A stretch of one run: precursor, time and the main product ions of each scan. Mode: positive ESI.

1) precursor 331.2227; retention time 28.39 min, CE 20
ProductMz, Height
55.054, 250
55.935, 366
57.071, 475
130.978, 189
132.901, 146
149.905, 213
178.930, 231
191.954, 122
206.170, 439
235.015, 292
253.158, 244
331.221, 999

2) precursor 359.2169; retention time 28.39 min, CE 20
ProductMz, Height
45.233, 642
57.068, 999
77.613, 642
121.242, 642
135.475, 642
179.713, 642
189.739, 642
276.732, 642

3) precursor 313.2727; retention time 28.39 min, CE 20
ProductMz, Height
152.966, 999
156.977, 733
212.978, 955
267.971, 710

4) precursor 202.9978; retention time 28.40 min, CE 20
ProductMz, Height
56.050, 999
140.262, 166
190.016, 166

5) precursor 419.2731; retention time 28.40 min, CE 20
ProductMz, Height
96.920, 733
144.206, 300
419.277, 999

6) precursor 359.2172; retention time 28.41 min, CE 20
ProductMz, Height
55.056, 743
61.046, 166
259.011, 999
292.083, 115

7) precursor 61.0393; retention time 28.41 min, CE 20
ProductMz, Height
43.983, 999

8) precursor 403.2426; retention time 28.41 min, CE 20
ProductMz, Height
68.049, 999
217.790, 219
232.828, 926
370.889, 219
386.302, 219
387.712, 219

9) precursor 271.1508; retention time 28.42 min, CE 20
ProductMz, Height
113.020, 999
146.075, 204
151.924, 885
177.005, 204
185.905, 863
200.999, 659
212.998, 500
254.247, 431
263.905, 999

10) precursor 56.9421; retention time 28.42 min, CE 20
ProductMz, Height
55.936, 881
56.941, 999

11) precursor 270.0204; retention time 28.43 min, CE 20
ProductMz, Height
43.064, 645
45.035, 519
55.934, 619
69.053, 114
109.936, 999
152.972, 114
160.906, 392
177.004, 582
266.075, 114

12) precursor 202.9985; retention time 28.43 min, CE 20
ProductMz, Height
40.969, 877
43.018, 877
72.934, 999
82.107, 184

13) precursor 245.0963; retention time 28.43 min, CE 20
ProductMz, Height
42.034, 637
43.586, 112
55.528, 112
57.069, 999
61.628, 112
127.354, 112
132.924, 300
132.957, 362
135.011, 112
140.680, 112

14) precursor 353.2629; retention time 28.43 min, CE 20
ProductMz, Height
71.084, 638
91.946, 999
197.772, 191
247.207, 808
294.932, 213

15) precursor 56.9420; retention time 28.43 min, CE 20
ProductMz, Height
55.934, 999
56.964, 999

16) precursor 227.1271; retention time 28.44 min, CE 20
ProductMz, Height
43.018, 805
45.035, 626
45.041, 999
61.041, 641
71.013, 790
82.909, 134
103.091, 298
106.125, 134
146.005, 134

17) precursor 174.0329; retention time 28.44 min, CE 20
ProductMz, Height
44.942, 164
55.934, 999
119.142, 182
142.134, 164
167.000, 164

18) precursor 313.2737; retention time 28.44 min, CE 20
ProductMz, Height
56.963, 729
164.868, 666
191.973, 285
194.859, 824
194.994, 999
212.872, 143
231.992, 666
238.963, 555

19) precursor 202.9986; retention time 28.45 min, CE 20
ProductMz, Height
55.935, 406
56.942, 999
84.958, 415
100.942, 237
115.989, 554
151.147, 89

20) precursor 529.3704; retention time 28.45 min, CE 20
ProductMz, Height
51.919, 310
292.236, 999
311.666, 310
525.210, 310

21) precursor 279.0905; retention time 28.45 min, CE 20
ProductMz, Height
41.040, 757
43.017, 799
56.942, 999
67.991, 214
114.986, 500
116.973, 942
134.958, 371
135.946, 899
158.974, 728
159.975, 414
160.962, 614
176.995, 728
177.985, 628

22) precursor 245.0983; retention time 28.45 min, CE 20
ProductMz, Height
51.900, 164
57.069, 472
116.074, 164
145.032, 999
174.073, 509

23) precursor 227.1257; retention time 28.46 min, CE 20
ProductMz, Height
51.023, 908
92.213, 164
124.052, 999
177.206, 164

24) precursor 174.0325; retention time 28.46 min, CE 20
ProductMz, Height
44.822, 500
55.934, 999
60.145, 500
146.952, 500

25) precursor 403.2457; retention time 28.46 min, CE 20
ProductMz, Height
182.874, 281
221.170, 281
233.737, 281
242.023, 780
247.949, 999
291.332, 281
376.187, 281
390.241, 281
403.245, 656

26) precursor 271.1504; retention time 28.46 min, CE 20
ProductMz, Height
55.935, 867
56.964, 999
88.077, 848
90.947, 659
145.008, 170
176.980, 659
186.888, 641
254.245, 942

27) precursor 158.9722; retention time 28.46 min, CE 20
ProductMz, Height
56.941, 451
57.943, 999
70.956, 370

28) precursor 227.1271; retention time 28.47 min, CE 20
ProductMz, Height
40.559, 999
50.523, 999
89.873, 999

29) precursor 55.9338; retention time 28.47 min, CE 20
ProductMz, Height
44.619, 500
55.934, 999

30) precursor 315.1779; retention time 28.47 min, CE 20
ProductMz, Height
44.013, 938
53.039, 999
67.304, 184
82.620, 184
83.802, 184

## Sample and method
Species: Homo sapiens
Acquired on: Bruker TIMS tof MS
Preparation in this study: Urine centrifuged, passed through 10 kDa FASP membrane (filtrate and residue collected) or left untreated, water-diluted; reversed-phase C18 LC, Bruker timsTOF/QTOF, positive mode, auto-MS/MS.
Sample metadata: material: urine; extract: FASP residue (concentrate); chromatography: Reversed phase; Bruker Intensity Solo 1.8 C18-2 (2.1 × 100 mm 1.8 μm 90 Å)
Title: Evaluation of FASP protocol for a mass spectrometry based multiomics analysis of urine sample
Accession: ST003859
